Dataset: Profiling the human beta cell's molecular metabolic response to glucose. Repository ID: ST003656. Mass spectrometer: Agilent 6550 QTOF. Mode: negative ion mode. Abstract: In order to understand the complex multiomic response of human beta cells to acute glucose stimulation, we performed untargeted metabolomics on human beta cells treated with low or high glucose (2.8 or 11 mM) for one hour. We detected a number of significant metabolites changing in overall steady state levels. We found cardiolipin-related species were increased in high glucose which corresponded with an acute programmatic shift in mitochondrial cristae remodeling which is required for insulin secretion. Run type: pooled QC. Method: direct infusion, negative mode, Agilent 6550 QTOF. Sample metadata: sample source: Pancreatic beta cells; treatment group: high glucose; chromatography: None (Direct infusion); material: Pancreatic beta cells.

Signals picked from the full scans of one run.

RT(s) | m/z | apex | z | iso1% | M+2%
11 | 644.698 | 4.1e4 | - | - | -
11 | 336.807 | 4.0e4 | - | - | -
11 | 570.869 | 4.0e4 | - | - | -
11 | 394.766 | 3.9e4 | - | - | -
11 | 432.202 | 3.8e4 | - | - | -
11 | 528.881 | 3.8e4 | - | - | -
11 | 538.929 | 3.7e4 | - | - | -
11 | 134.916 | 3.7e4 | - | - | -
11 | 414.961 | 3.6e4 | - | - | -
11 | 494.944 | 3.6e4 | - | - | -
11 | 304.866 | 3.6e4 | - | - | -
11 | 334.811 | 3.5e4 | - | - | -
11 | 648.692 | 3.4e4 | - | - | -
11 | 352.778 | 3.3e4 | - | - | -
11 | 388.843 | 3.3e4 | - | - | -
11 | 660.669 | 3.3e4 | - | - | -
11 | 696.604 | 3.2e4 | - | - | -
11 | 368.748 | 3.2e4 | - | - | -
11 | 518.734 | 3.1e4 | - | - | -
11 | 536.702 | 3.1e4 | - | - | -
11 | 694.607 | 3.1e4 | - | - | -
11 | 392.769 | 2.9e4 | - | - | -
11 | 552.902 | 2.8e4 | - | - | -
11 | 586.840 | 2.8e4 | - | - | -
11 | 578.921 | 2.8e4 | - | - | -
11 | 572.866 | 2.6e4 | - | - | -
11 | 207.012 | 2.6e4 | - | - | -
11 | 864.787 | 2.5e4 | - | - | -
11 | 380.792 | 2.5e4 | - | - | -
11 | 632.721 | 2.5e4 | - | - | -
11 | 370.745 | 2.5e4 | - | - | -
11 | 446.802 | 2.5e4 | - | - | -
11 | 238.857 | 2.5e4 | - | - | -
11 | 526.884 | 2.4e4 | - | - | -
11 | 848.817 | 2.3e4 | - | - | -
11 | 506.757 | 2.3e4 | - | - | -
11 | 136.913 | 2.2e4 | - | - | -
11 | 436.755 | 2.2e4 | - | - | -
11 | 350.781 | 2.2e4 | - | - | -
11 | 588.837 | 2.2e4 | - | - | -
11 | 676.639 | 2.2e4 | - | - | -
11 | 682.629 | 2.2e4 | - | - | -
11 | 712.574 | 2.2e4 | - | - | -
11 | 698.600 | 2.1e4 | - | - | -
11 | 538.698 | 2.0e4 | - | - | -
11 | 671.047 | 2.0e4 | - | - | -
11 | 662.897 | 2.0e4 | - | - | -
11 | 326.759 | 1.9e4 | - | - | -
11 | 671.266 | 1.9e4 | - | - | -
11 | 898.726 | 1.9e4 | - | - | -
11 | 313.191 | 1.9e4 | - | - | -
11 | 368.982 | 1.8e4 | - | - | -
11 | 272.795 | 1.8e4 | - | - | -
11 | 594.891 | 1.8e4 | - | - | -
11 | 426.940 | 1.8e4 | - | - | -
11 | 428.937 | 1.8e4 | - | - | -
11 | 862.790 | 1.7e4 | - | - | -
11 | 146.983 | 1.7e4 | - | - | -
11 | 914.697 | 1.7e4 | - | - | -
11 | 341.222 | 1.6e4 | - | - | -
11 | 666.659 | 1.6e4 | - | - | -
11 | 728.550 | 1.6e4 | - | - | -
11 | 490.786 | 1.5e4 | - | - | -
12 | 237.105 | 1.5e6 | - | - | -
12 | 470.823 | 9.0e4 | - | - | -
12 | 596.787 | 6.5e4 | - | - | -
12 | 386.847 | 6.5e4 | - | - | -
12 | 612.757 | 6.0e4 | - | - | -
12 | 311.168 | 4.6e4 | - | - | -
12 | 346.855 | 4.3e4 | - | - | -
12 | 402.817 | 3.9e4 | - | - | -
12 | 325.183 | 3.7e4 | - | - | -
12 | 265.147 | 3.5e4 | - | - | -
12 | 137.034 | 3.3e4 | - | - | -
12 | 456.848 | 2.7e4 | - | - | -
12 | 430.831 | 2.6e4 | - | - | -
12 | 554.799 | 2.2e4 | - | - | -
12 | 462.773 | 2.1e4 | - | - | -
12 | 265.108 | 1.9e4 | - | - | -
12 | 528.783 | 1.9e4 | - | - | -
12 | 460.196 | 1.7e4 | - | - | -
12 | 620.909 | 1.6e4 | - | - | -
12 | 260.884 | 1.6e4 | - | - | -
13 | 454.851 | 1.1e5 | - | - | -
13 | 412.864 | 8.7e4 | - | - | -
13 | 244.911 | 7.6e4 | - | - | -
13 | 571.164 | 7.1e4 | 1 | 31 | -
13 | 428.835 | 5.1e4 | - | - | -
13 | 372.872 | 2.5e4 | - | - | -
13 | 538.828 | 2.5e4 | - | - | -
13 | 297.221 | 2.4e4 | - | - | -
13 | 414.860 | 1.9e4 | - | - | -
13 | 582.812 | 1.6e4 | - | - | -
13 | 530.965 | 1.6e4 | - | - | -
14 | 255.233 | 6.1e5 | 1 | 19 | -
14 | 122.969 | 5.6e5 | - | - | -
14 | 312.916 | 2.3e5 | - | - | -
14 | 202.924 | 1.4e5 | - | - | -
14 | 286.900 | 8.3e4 | - | - | -
14 | 123.969 | 3.3e4 | - | - | -
14 | 195.981 | 3.0e4 | - | - | -
14 | 124.966 | 2.6e4 | - | - | -
14 | 246.908 | 2.4e4 | - | - | -
14 | 110.975 | 2.2e4 | - | - | -
14 | 134.865 | 1.8e4 | - | - | -
14 | 385.166 | 1.8e4 | - | - | -
14 | 288.897 | 1.8e4 | - | - | -
14 | 132.868 | 1.5e4 | - | - | -
14 | 311.974 | 1.5e4 | - | - | -
14 | 902.524 | 1.3e4 | - | - | -
14 | 186.952 | 5.9e5 | - | - | -
14 | 228.940 | 2.4e5 | - | - | -
14 | 405.171 | 2.3e5 | 1 | 25 | -
14 | 60.987 | 8.3e4 | - | - | -
14 | 144.963 | 3.1e4 | - | - | -
14 | 226.966 | 1.6e4 | - | - | -
14 | 406.045 | 1.4e4 | - | - | -
14 | 721.565 | 1.4e4 | - | - | -
14 | 210.016 | 1.4e4 | - | - | -
14 | 742.571 | 1.3e4 | - | - | -
15 | 112.985 | 6.0e4 | - | - | -
15 | 488.236 | 5.4e4 | 1 | 28 | -
15 | 840.568 | 1.9e4 | 1 | 46 | -
15 | 222.922 | 1.6e4 | - | - | -
15 | 374.217 | 1.5e4 | - | - | -
15 | 172.036 | 1.5e4 | - | - | -
15 | 707.111 | 1.3e4 | - | - | -
15 | 153.868 | 1.2e4 | - | - | -
15 | 219.080 | 1.1e4 | - | - | -
15 | 258.060 | 1.0e4 | - | - | -
16 | 414.256 | 3.5e4 | - | - | -
16 | 180.934 | 1.9e4 | - | - | -
16 | 826.606 | 1.8e4 | - | - | -
16 | 364.057 | 1.5e4 | - | - | -
16 | 866.584 | 1.4e4 | - | - | -
16 | 85.029 | 1.4e4 | - | - | -
16 | 805.590 | 1.4e4 | - | - | -
16 | 580.962 | 1.2e4 | - | - | -
16 | 264.909 | 1.2e4 | - | - | -
16 | 774.600 | 1.1e4 | - | - | -
16 | 241.216 | 1.1e4 | - | - | -
16 | 269.248 | 1.1e4 | - | - | -
16 | 206.945 | 1.0e4 | - | - | -
16 | 302.064 | 9.9e3 | - | - | -
16 | 772.566 | 2.3e4 | - | - | -
16 | 93.034 | 2.1e4 | - | - | -
16 | 346.055 | 1.4e4 | - | - | -
16 | 418.157 | 1.3e4 | - | - | -
16 | 849.599 | 1.2e4 | - | - | -
16 | 347.963 | 1.2e4 | - | - | -
16 | 644.958 | 1.1e4 | - | - | -
16 | 544.964 | 1.0e4 | - | - | -
16 | 305.975 | 9.9e3 | - | - | -
17 | 666.450 | 1.4e4 | - | - | -
18 | 139.007 | 8.6e4 | - | - | -
18 | 398.102 | 5.9e4 | 1 | 16 | -
18 | 652.434 | 1.7e4 | 1 | 43 | -
18 | 540.051 | 1.5e4 | - | - | -
18 | 440.090 | 1.4e4 | - | - | -
18 | 514.263 | 1.2e4 | - | - | -
18 | 238.948 | 1.1e4 | - | - | -
18 | 680.466 | 1.0e4 | - | - | -
18 | 305.076 | 1.0e4 | - | - | -
19 | 345.087 | 2.9e4 | - | - | -
19 | 367.104 | 2.0e4 | - | - | -
19 | 113.926 | 1.7e4 | - | - | -
19 | 376.120 | 1.4e4 | - | - | -
19 | 325.081 | 1.1e4 | - | - | -
19 | 81.953 | 1.1e4 | - | - | -
19 | 297.242 | 1.0e4 | - | - | -
19 | 744.951 | 9.8e3 | - | - | -
19 | 594.962 | 9.8e3 | - | - | -
19 | 98.938 | 9.8e3 | - | - | -
19 | 115.920 | 3.0e5 | - | - | -
19 | 100.933 | 1.4e5 | - | - | -
19 | 80.980 | 5.1e4 | - | - | -
19 | 117.928 | 2.5e4 | - | - | -
19 | 534.225 | 2.4e4 | 1 | 41 | -
19 | 114.932 | 1.5e4 | - | - | -
19 | 394.974 | 9.9e3 | - | - | -
20 | 116.928 | 2.4e5 | - | - | -
20 | 158.975 | 1.2e5 | 1 | 16 | -
20 | 132.923 | 6.7e4 | - | - | -
20 | 97.931 | 1.6e4 | - | - | -
20 | 444.971 | 1.1e4 | - | - | -
20 | 171.102 | 1.1e4 | - | - | -
21 | 101.933 | 1.8e4 | - | - | -
21 | 513.273 | 3.9e4 | 1 | 30 | -
21 | 120.922 | 2.0e4 | - | - | -
21 | 85.007 | 1.7e4 | - | - | -
21 | 180.989 | 1.7e4 | - | - | -
22 | 138.023 | 1.0e6 | 1 | 9 | 7
22 | 118.924 | 6.1e5 | - | - | -
23 | 119.924 | 7.8e4 | - | - | -
23 | 140.960 | 1.4e4 | - | - | -
24 | 282.251 | 3.1e4 | - | - | -
25 | 299.034 | 1.5e4 | - | - | -
26 | 97.975 | 1.4e4 | - | - | -
26 | 320.233 | 1.0e4 | - | - | -
27 | 100.951 | 2.1e4 | - | - | -
27 | 131.929 | 1.5e4 | - | - | -
27 | 115.076 | 1.3e4 | - | - | -
28 | 941.002 | 7.7e4 | 1 | 18 | -
28 | 715.972 | 3.6e4 | - | - | -
28 | 152.992 | 2.4e4 | - | - | -
28 | 180.011 | 2.4e4 | - | - | -
28 | 130.992 | 1.7e4 | - | - | -
28 | 693.970 | 1.6e4 | - | - | -
29 | 87.003 | 1.5e4 | - | - | -
29 | 226.013 | 1.4e4 | - | - | -
29 | 149.979 | 1.2e4 | - | - | -
30 | 245.917 | 2.6e4 | - | - | -
30 | 151.996 | 1.4e4 | - | - | -
30 | 453.948 | 1.0e4 | - | - | -
31 | 96.976 | 2.3e5 | - | - | -
31 | 357.930 | 4.3e4 | - | - | -
31 | 93.017 | 3.3e4 | - | - | -
31 | 241.054 | 1.1e4 | - | - | -
32 | 98.972 | 5.3e5 | - | - | -
32 | 940.000 | 4.0e5 | - | - | -
32 | 581.957 | 2.8e4 | - | - | -
32 | 100.967 | 3.9e5 | - | - | -
32 | 168.972 | 2.0e5 | - | - | -
32 | 78.965 | 7.2e4 | - | - | -
32 | 99.971 | 3.1e4 | - | - | -
32 | 469.943 | 2.5e4 | 1 | 10 | -
32 | 101.967 | 2.2e4 | - | - | -
32 | 229.922 | 2.0e4 | - | - | -
34 | 239.090 | 1.2e6 | 1 | 14 | 2
34 | 612.344 | 1.2e6 | 1 | 45 | 12
34 | 259.073 | 7.1e5 | 1 | 10 | 5
34 | 497.172 | 6.6e5 | 1 | 21 | 11
34 | 279.079 | 6.2e5 | 1 | 10 | 5
34 | 237.183 | 6.0e5 | - | - | -
34 | 237.202 | 3.3e5 | - | - | -
34 | 237.229 | 2.7e5 | - | - | -
34 | 237.247 | 2.5e5 | - | - | -
34 | 321.067 | 2.3e5 | - | - | -
34 | 237.071 | 2.3e5 | - | - | -
34 | 363.055 | 2.1e5 | 1 | 11 | -
34 | 374.318 | 2.0e5 | - | - | -
34 | 885.548 | 2.0e5 | 1 | 55 | 26
34 | 405.043 | 1.9e5 | - | - | -
34 | 722.512 | 1.7e5 | 1 | 45 | 20
34 | 257.057 | 1.5e5 | - | - | -
34 | 301.061 | 1.5e5 | - | - | -
34 | 475.189 | 1.4e5 | - | - | -
34 | 447.031 | 1.4e5 | - | - | -
34 | 750.542 | 1.3e5 | 1 | 46 | -
34 | 798.581 | 1.3e5 | 1 | 44 | -
34 | 796.564 | 1.3e5 | 1 | 49 | -
34 | 766.537 | 1.2e5 | 1 | 45 | 45
34 | 824.596 | 1.0e5 | 1 | 50 | -
34 | 748.527 | 9.9e4 | 1 | 50 | -
34 | 242.080 | 9.7e4 | - | - | -
34 | 742.538 | 9.6e4 | 1 | 47 | -
34 | 322.069 | 8.6e4 | - | - | -
34 | 489.019 | 8.3e4 | - | - | -
34 | 385.037 | 8.3e4 | - | - | -
34 | 822.576 | 8.2e4 | 1 | 47 | -
34 | 146.046 | 7.4e4 | - | - | -
34 | 778.574 | 7.3e4 | 1 | 44 | -
34 | 776.559 | 7.0e4 | 1 | 49 | -
34 | 744.552 | 6.9e4 | 1 | 42 | -
34 | 861.547 | 6.8e4 | 1 | 81 | -
34 | 306.076 | 6.7e4 | - | - | -
34 | 427.025 | 5.8e4 | - | - | -
34 | 168.028 | 5.7e4 | - | - | -
34 | 804.590 | 5.4e4 | - | - | -
34 | 848.595 | 5.3e4 | - | - | -
34 | 741.570 | 4.9e4 | - | - | -
34 | 343.049 | 4.9e4 | - | - | -
34 | 772.567 | 4.8e4 | - | - | -
34 | 235.075 | 4.7e4 | - | - | -
34 | 180.935 | 4.6e4 | - | - | -
34 | 623.135 | 4.3e4 | - | - | -
34 | 846.577 | 4.2e4 | 1 | 52 | -
34 | 572.995 | 4.1e4 | - | - | -
34 | 536.503 | 3.7e4 | - | - | -
34 | 597.118 | 3.5e4 | - | - | -
34 | 770.559 | 3.5e4 | - | - | -
34 | 802.573 | 3.5e4 | - | - | -
34 | 700.527 | 3.4e4 | - | - | -
34 | 665.123 | 3.4e4 | - | - | -
34 | 222.922 | 3.4e4 | - | - | -
34 | 800.563 | 3.3e4 | - | - | -
34 | 838.553 | 3.2e4 | - | - | -
34 | 147.030 | 3.2e4 | - | - | -
34 | 153.868 | 3.2e4 | - | - | -
34 | 328.058 | 3.2e4 | - | - | -
34 | 275.047 | 3.1e4 | - | - | -
34 | 740.524 | 3.1e4 | - | - | -
34 | 857.518 | 3.0e4 | 1 | 72 | -
34 | 764.518 | 2.9e4 | - | - | -
34 | 788.540 | 2.9e4 | - | - | -
34 | 716.522 | 2.9e4 | - | - | -
34 | 721.565 | 2.8e4 | - | - | -
34 | 102.056 | 2.7e4 | - | - | -
34 | 859.531 | 2.6e4 | - | - | -
34 | 774.541 | 2.6e4 | - | - | -
34 | 828.589 | 2.6e4 | - | - | -
34 | 207.081 | 2.5e4 | - | - | -
34 | 747.516 | 2.4e4 | - | - | -
34 | 773.531 | 2.4e4 | - | - | -
34 | 786.525 | 2.4e4 | - | - | -
34 | 133.014 | 2.3e4 | - | - | -
34 | 193.065 | 2.3e4 | - | - | -
34 | 214.048 | 2.2e4 | - | - | -
34 | 226.966 | 2.0e4 | - | - | -
34 | 806.599 | 2.0e4 | - | - | -
34 | 684.596 | 1.8e4 | - | - | -
34 | 346.055 | 1.8e4 | - | - | -
35 | 374.250 | 1.5e6 | - | - | -
35 | 375.249 | 1.2e6 | 1 | 21 | 2
35 | 237.168 | 1.2e6 | 1 | 17 | -
35 | 283.264 | 5.6e5 | 1 | 21 | 2
35 | 174.041 | 4.2e5 | 1 | 8 | -
35 | 374.342 | 3.5e5 | - | - | -
35 | 312.916 | 2.3e5 | - | - | -
35 | 785.473 | 2.2e5 | 1 | 48 | 39
35 | 396.226 | 2.0e5 | 1 | 25 | -
35 | 270.928 | 1.8e5 | - | - | -
35 | 337.038 | 1.6e5 | 1 | 12 | 36
35 | 354.904 | 1.3e5 | - | - | -
35 | 820.563 | 1.1e5 | 1 | 51 | -
35 | 421.014 | 1.1e5 | - | - | -
35 | 379.026 | 1.1e5 | - | - | -
35 | 188.056 | 1.1e5 | - | - | -
35 | 794.546 | 1.1e5 | 1 | 43 | -
35 | 128.035 | 1.0e5 | - | - | -
35 | 191.020 | 1.0e5 | - | - | -
35 | 396.892 | 9.5e4 | 3 | 53 | -
35 | 438.880 | 9.3e4 | - | - | -
35 | 572.480 | 9.2e4 | 1 | 37 | 36
35 | 463.003 | 8.7e4 | - | - | -
35 | 179.056 | 8.4e4 | - | - | -
35 | 531.007 | 7.9e4 | - | - | -
35 | 504.991 | 7.8e4 | - | - | -
35 | 564.343 | 7.0e4 | 2 | 56 | -
35 | 901.362 | 6.4e4 | 1 | 60 | -
35 | 438.214 | 6.4e4 | - | - | -
35 | 546.979 | 6.3e4 | - | - | -
35 | 555.130 | 5.8e4 | - | - | -
35 | 818.544 | 5.8e4 | 1 | 46 | -
35 | 513.145 | 5.4e4 | - | - | -
35 | 232.082 | 4.4e4 | - | - | -
35 | 844.561 | 4.2e4 | 1 | 47 | -
35 | 130.051 | 4.2e4 | - | - | -
35 | 588.967 | 4.1e4 | - | - | -
35 | 682.589 | 4.0e4 | 1 | 46 | -
35 | 401.008 | 3.9e4 | - | - | -
35 | 480.867 | 3.9e4 | - | - | -
35 | 883.534 | 3.8e4 | 1 | 66 | -
35 | 630.956 | 3.7e4 | - | - | -
35 | 381.023 | 3.6e4 | - | - | -
35 | 423.011 | 3.3e4 | - | - | -
35 | 614.983 | 3.1e4 | - | - | -
35 | 88.040 | 2.9e4 | - | - | -
35 | 442.996 | 2.8e4 | - | - | -
35 | 723.083 | 2.8e4 | - | - | -
35 | 359.020 | 2.8e4 | - | - | -
35 | 746.511 | 2.8e4 | - | - | -
35 | 639.107 | 2.6e4 | - | - | -
35 | 860.536 | 2.6e4 | - | - | -
35 | 798.908 | 2.5e4 | - | - | -
35 | 904.539 | 2.4e4 | - | - | -
35 | 465.000 | 2.4e4 | - | - | -
35 | 814.879 | 2.4e4 | - | - | -
35 | 557.127 | 2.4e4 | - | - | -
35 | 771.519 | 2.3e4 | - | - | -
35 | 113.024 | 2.2e4 | - | - | -
35 | 834.521 | 2.2e4 | - | - | -
35 | 511.001 | 2.2e4 | - | - | -
35 | 836.536 | 2.1e4 | - | - | -
35 | 835.530 | 2.1e4 | - | - | -
35 | 484.984 | 2.0e4 | - | - | -
35 | 842.548 | 2.0e4 | - | - | -
35 | 59.014 | 2.0e4 | - | - | -
35 | 418.208 | 2.0e4 | - | - | -
35 | 688.915 | 2.0e4 | - | - | -
35 | 317.032 | 2.0e4 | - | - | -
35 | 464.275 | 2.0e4 | - | - | -
35 | 680.574 | 1.8e4 | - | - | -
35 | 526.973 | 1.8e4 | - | - | -
35 | 902.524 | 1.7e4 | - | - | -
35 | 833.517 | 1.7e4 | - | - | -
35 | 85.029 | 1.6e4 | - | - | -
35 | 132.030 | 1.6e4 | - | - | -
35 | 161.045 | 1.6e4 | - | - | -
35 | 930.557 | 1.5e4 | - | - | -
35 | 816.875 | 1.5e4 | - | - | -
36 | 237.148 | 8.8e5 | - | - | -
36 | 435.957 | 1.2e5 | - | - | -
36 | 454.852 | 1.2e5 | - | - | -
36 | 286.900 | 8.2e4 | - | - | -
36 | 249.080 | 8.2e4 | - | - | -
36 | 792.532 | 8.0e4 | 1 | 47 | -
36 | 580.816 | 6.0e4 | 3 | 97 | -
36 | 478.973 | 5.0e4 | - | - | -
36 | 737.536 | 4.4e4 | 1 | 47 | 45
